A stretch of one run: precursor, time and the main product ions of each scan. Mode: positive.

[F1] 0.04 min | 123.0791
79.054: 13
82.053: 100
95.049: 4
105.034: 18
106.037: 3

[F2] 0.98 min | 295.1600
85.029: 15
100.076: 100
121.028: 3
130.050: 3
137.060: 3
150.078: 5
151.075: 3
163.087: 4
167.002: 5
169.134: 50
179.071: 8
179.118: 22
185.012: 10
248.974: 12
266.985: 11

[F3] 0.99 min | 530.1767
146.060: 18
188.071: 100
189.074: 4
205.097: 30

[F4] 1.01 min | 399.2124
100.076: 100
114.066: 17
146.060: 7
169.134: 66
181.072: 5
188.071: 33
205.098: 8
223.094: 4
266.088: 4
399.212: 50

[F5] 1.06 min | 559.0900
132.045: 13
162.055: 10
181.072: 30
188.071: 46
205.097: 19
206.013: 17
208.029: 9
215.998: 11
224.023: 56
226.039: 31
234.008: 24
242.033: 14
244.049: 9
248.023: 13
252.018: 50
266.033: 12
270.028: 100
276.018: 32
294.028: 29
302.033: 9
304.013: 10
322.024: 21
339.067: 9
357.076: 14
382.044: 12
383.055: 62
401.066: 21
559.088: 10

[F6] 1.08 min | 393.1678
85.029: 4
114.066: 4
121.028: 4
146.060: 15
149.023: 5
181.072: 4
188.071: 100
189.074: 6
205.097: 29
217.097: 4

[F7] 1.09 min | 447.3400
85.029: 31
86.097: 4
114.066: 8
121.028: 5
132.044: 4
137.060: 10
146.060: 16
151.076: 7
159.092: 3
179.071: 9
181.072: 10
188.071: 100
189.073: 4
205.097: 32
211.058: 12
226.038: 15
244.050: 8
252.018: 9
254.103: 9
259.051: 3
270.028: 24
277.060: 4
297.051: 3
429.060: 3

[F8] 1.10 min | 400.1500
100.076: 24
114.066: 30
115.039: 4
132.045: 6
146.060: 20
159.092: 4
169.134: 19
181.072: 21
188.071: 100
189.074: 4
205.098: 24
211.058: 21
223.094: 4
287.160: 4

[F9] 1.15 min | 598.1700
146.060: 10
188.071: 100
189.074: 6
205.097: 59
206.101: 3
245.033: 4

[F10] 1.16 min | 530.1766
146.060: 16
188.071: 100
189.074: 4
205.097: 31

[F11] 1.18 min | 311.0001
56.965: 5
132.044: 4
134.060: 5
136.076: 5
178.018: 17
180.033: 16
182.081: 4
196.028: 22
198.044: 16
206.012: 21
208.028: 7
224.023: 95
225.028: 3
230.118: 4
242.034: 20
269.974: 9
287.985: 100
305.995: 38
311.000: 6

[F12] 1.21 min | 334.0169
56.965: 4
141.012: 27
169.007: 39
170.010: 5
178.018: 20
180.033: 18
196.028: 18
198.044: 19
201.033: 26
202.036: 4
206.013: 21
208.028: 5
224.023: 96
225.026: 4
232.009: 4
242.034: 20
269.974: 8
287.984: 100
288.988: 6
305.995: 35
311.000: 7

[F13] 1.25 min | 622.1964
146.060: 11
188.071: 100
189.074: 5
205.097: 56

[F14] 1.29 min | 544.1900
146.060: 17
188.071: 100
189.074: 4
205.097: 32

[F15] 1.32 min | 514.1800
146.060: 15
188.071: 100
189.074: 4
205.098: 30

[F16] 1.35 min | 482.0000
134.060: 4
156.042: 11
196.028: 5
198.044: 5
206.012: 21
224.023: 100
242.034: 21
269.974: 4
287.984: 31
305.995: 5
321.055: 11
339.066: 27
385.017: 21
403.028: 44

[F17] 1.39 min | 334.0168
56.965: 6
86.097: 4
105.034: 3
154.087: 4
178.018: 15
180.033: 15
196.028: 17
198.044: 16
206.013: 19
208.029: 4
210.044: 9
224.023: 89
225.027: 4
236.023: 8
242.034: 21
254.034: 17
269.974: 8
287.985: 100
288.988: 6
305.995: 37
311.001: 7

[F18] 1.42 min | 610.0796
105.034: 6
192.033: 19
210.044: 62
218.012: 5
228.055: 13
236.023: 59
254.034: 98
255.037: 3
272.044: 5
327.102: 25
345.113: 5
351.066: 10
353.081: 6
369.076: 5
397.071: 100
398.074: 7
415.082: 41
416.084: 3

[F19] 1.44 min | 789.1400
192.033: 7
210.044: 28
228.054: 6
236.023: 34
254.034: 61
327.102: 18
345.113: 3
351.065: 6
353.081: 4
369.076: 4
397.071: 100
398.074: 7
415.082: 47

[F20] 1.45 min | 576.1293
192.033: 32
210.044: 89
211.047: 3
218.011: 5
228.054: 16
236.023: 63
254.033: 100
255.037: 4
272.044: 5
327.101: 30
345.112: 5
353.081: 7
397.071: 82
398.074: 7
415.081: 28

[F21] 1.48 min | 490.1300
105.034: 100
130.050: 8
148.039: 5
162.022: 18
180.011: 23
180.066: 48
206.027: 14
269.059: 9
311.069: 10

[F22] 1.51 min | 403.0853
105.034: 100
134.060: 18
144.081: 7
162.055: 23
224.030: 14
227.143: 12
253.055: 3
295.102: 19
300.081: 8
339.093: 11
344.071: 12
346.068: 4
383.082: 25

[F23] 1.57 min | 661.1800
97.991: 4
116.002: 7
134.012: 6
142.017: 5
160.028: 9
192.033: 7
206.049: 14
210.044: 3
218.049: 4
224.060: 5
259.075: 100
260.059: 9
260.080: 3
277.086: 69
321.076: 8
438.134: 12
482.124: 35
483.128: 3

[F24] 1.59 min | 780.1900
116.002: 4
160.028: 5
192.033: 4
206.049: 8
259.075: 100
260.059: 6
260.080: 4
277.086: 69
278.094: 3
321.076: 13
339.087: 4
344.129: 13
436.118: 12
479.197: 5
523.185: 4
567.177: 24

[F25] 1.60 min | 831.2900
142.018: 4
160.028: 8
192.033: 6
206.049: 7
227.070: 3
259.075: 100
260.058: 4
260.079: 4
277.086: 69
278.093: 3
344.128: 17
395.128: 4
479.197: 6
523.187: 5
567.177: 24
568.180: 3

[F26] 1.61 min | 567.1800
97.991: 3
116.002: 7
134.012: 5
142.018: 7
160.028: 13
192.033: 9
206.049: 11
210.044: 3
218.049: 4
224.059: 3
227.071: 4
259.075: 100
260.059: 6
260.080: 4
277.086: 72
303.072: 30
344.128: 20
395.128: 3
479.197: 6
523.187: 4
567.176: 8

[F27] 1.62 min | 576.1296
130.050: 6
192.033: 31
210.044: 89
218.012: 4
228.055: 17
236.023: 61
254.034: 100
255.037: 4
272.044: 5
327.102: 30
345.113: 6
353.081: 7
397.071: 83
398.074: 7
415.082: 30

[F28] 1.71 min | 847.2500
130.050: 10
157.990: 10
175.016: 8
208.006: 12
230.026: 4
232.043: 19
234.021: 100
235.025: 5
243.043: 5
265.119: 8
273.031: 16
274.040: 93
275.047: 76
276.028: 7
291.042: 5
293.058: 88
294.063: 6
307.037: 57
308.040: 5
319.037: 34
360.101: 10
361.084: 14
411.101: 11
478.143: 7
480.122: 4
495.172: 6
539.157: 9
583.149: 15

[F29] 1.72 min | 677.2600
120.066: 15
136.062: 56
162.041: 54
281.099: 100
282.102: 4

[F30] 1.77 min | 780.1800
116.002: 3
160.028: 6
192.033: 5
206.049: 8
224.059: 3
259.075: 100
260.056: 7
260.079: 3
277.086: 72
278.089: 3
321.076: 15
339.087: 5
344.129: 14
436.118: 5
479.195: 5
516.074: 6
523.185: 5
567.177: 22

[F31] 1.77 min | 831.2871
142.018: 4
160.028: 8
192.033: 6
206.049: 7
227.070: 4
259.075: 100
260.054: 4
260.083: 4
277.086: 78
278.093: 4
344.129: 18
395.128: 5
479.197: 7
523.187: 8
567.177: 31
568.180: 4

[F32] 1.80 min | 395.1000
100.076: 3
130.050: 7
165.091: 4
167.107: 4
169.050: 8
177.055: 3
181.011: 7
183.102: 3
185.117: 3
186.053: 6
199.021: 25
201.076: 11
202.087: 5
218.082: 4
219.063: 100
220.066: 5
395.095: 49

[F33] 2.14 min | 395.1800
76.040: 4
83.086: 47
111.080: 17
135.044: 100
136.048: 3
167.107: 5
186.113: 33
210.076: 19
219.064: 5

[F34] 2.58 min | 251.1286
67.055: 16
69.070: 14
80.050: 16
81.070: 20
85.029: 9
91.054: 14
93.070: 13
105.070: 17
107.086: 32
109.101: 100
113.060: 11
121.101: 30
123.117: 12
127.112: 9
133.101: 80
141.127: 14
145.101: 11
147.081: 9
151.112: 55
169.101: 8
169.122: 23
173.096: 10
187.112: 17
191.107: 11
205.122: 15
215.107: 15
233.118: 25
251.126: 62

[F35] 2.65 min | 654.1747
56.965: 3
83.976: 5
131.049: 17
190.054: 6
200.037: 4
218.049: 25
236.060: 100
237.063: 4
244.027: 4
254.070: 28
262.039: 56
280.049: 91
281.052: 4
298.060: 4
319.060: 4
379.133: 27
397.144: 6
405.112: 7
423.122: 5
449.102: 82
450.105: 8
467.113: 21

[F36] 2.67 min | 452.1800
76.040: 5
93.070: 3
95.086: 5
107.086: 3
130.065: 100
131.049: 27
131.069: 4
133.065: 3
133.102: 4
139.076: 3
141.018: 3
161.133: 3
163.149: 3
170.061: 6
171.063: 3
172.076: 38
187.149: 6
203.144: 4
204.147: 6
205.160: 6
221.154: 8
222.157: 8
223.170: 8
241.181: 4
247.108: 28
275.127: 5
276.124: 5
277.140: 11

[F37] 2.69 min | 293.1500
101.060: 1
120.081: 5
123.053: 3
124.037: 2
151.048: 10
152.032: 11
165.127: 1
166.087: 1
169.058: 14
211.132: 1
230.119: 1
248.127: 2
275.134: 1
276.120: 12
277.123: 1
293.147: 100

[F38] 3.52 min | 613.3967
122.096: 17
126.091: 5
164.107: 10
180.102: 5
182.118: 100
183.121: 3
247.180: 20
289.191: 5
307.201: 61
308.204: 4

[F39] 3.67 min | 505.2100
85.029: 18
199.021: 5
259.169: 4
277.180: 6
277.215: 3
329.172: 100
330.175: 8
505.205: 45

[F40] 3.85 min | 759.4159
180.102: 100
181.106: 4
305.185: 11
342.155: 12

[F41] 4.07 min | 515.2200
81.070: 2
147.117: 4
151.075: 4
157.011: 3
162.113: 11
163.000: 7
181.011: 4
199.021: 28
217.032: 74
303.196: 4
339.193: 44
340.196: 3
515.225: 100

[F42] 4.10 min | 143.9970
56.965: 12
70.013: 12
79.018: 100
84.960: 6
88.023: 58
121.966: 7
122.019: 6

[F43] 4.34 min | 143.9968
56.965: 12
70.013: 13
79.018: 100
84.960: 6
88.023: 61
121.966: 8
122.019: 7

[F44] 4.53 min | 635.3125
180.102: 7
224.060: 18
242.070: 8
254.071: 6
331.136: 17
343.140: 9
349.144: 100
350.148: 6
367.155: 44
385.143: 8
456.217: 15
459.344: 8
510.228: 28
635.307: 11

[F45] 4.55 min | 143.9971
56.965: 13
70.013: 14
79.018: 100
84.960: 6
88.023: 61
121.966: 9
122.019: 6

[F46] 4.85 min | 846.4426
69.034: 4
107.086: 4
119.086: 100
129.055: 3
135.080: 31
281.138: 4
415.212: 12

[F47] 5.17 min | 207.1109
84.960: 100
91.054: 5
102.970: 23
115.964: 8
120.981: 10
125.986: 14
131.049: 25
132.053: 5
133.975: 3
143.997: 44
147.080: 4
162.007: 4
167.013: 3
207.111: 28

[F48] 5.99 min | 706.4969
57.070: 14
59.050: 5
327.078: 12
383.141: 32
384.145: 3
439.204: 61
440.207: 7
495.266: 100
496.270: 14
551.329: 47
552.333: 7
607.392: 45
608.395: 8
663.455: 26
664.457: 5

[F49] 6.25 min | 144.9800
62.930: 16
103.956: 10
121.966: 100
144.982: 7

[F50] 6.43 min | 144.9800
62.930: 16
103.956: 10
121.966: 100
144.982: 6

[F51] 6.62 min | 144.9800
62.930: 17
103.956: 11
121.966: 100
144.982: 6

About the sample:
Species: Homo sapiens
Mass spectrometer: Q Exactive
Clinical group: healthy
Method: C18 positive ESI, Q Exactive
Extract: methanol
Material: urine
Dataset: Amerindians UrbanizationGradient
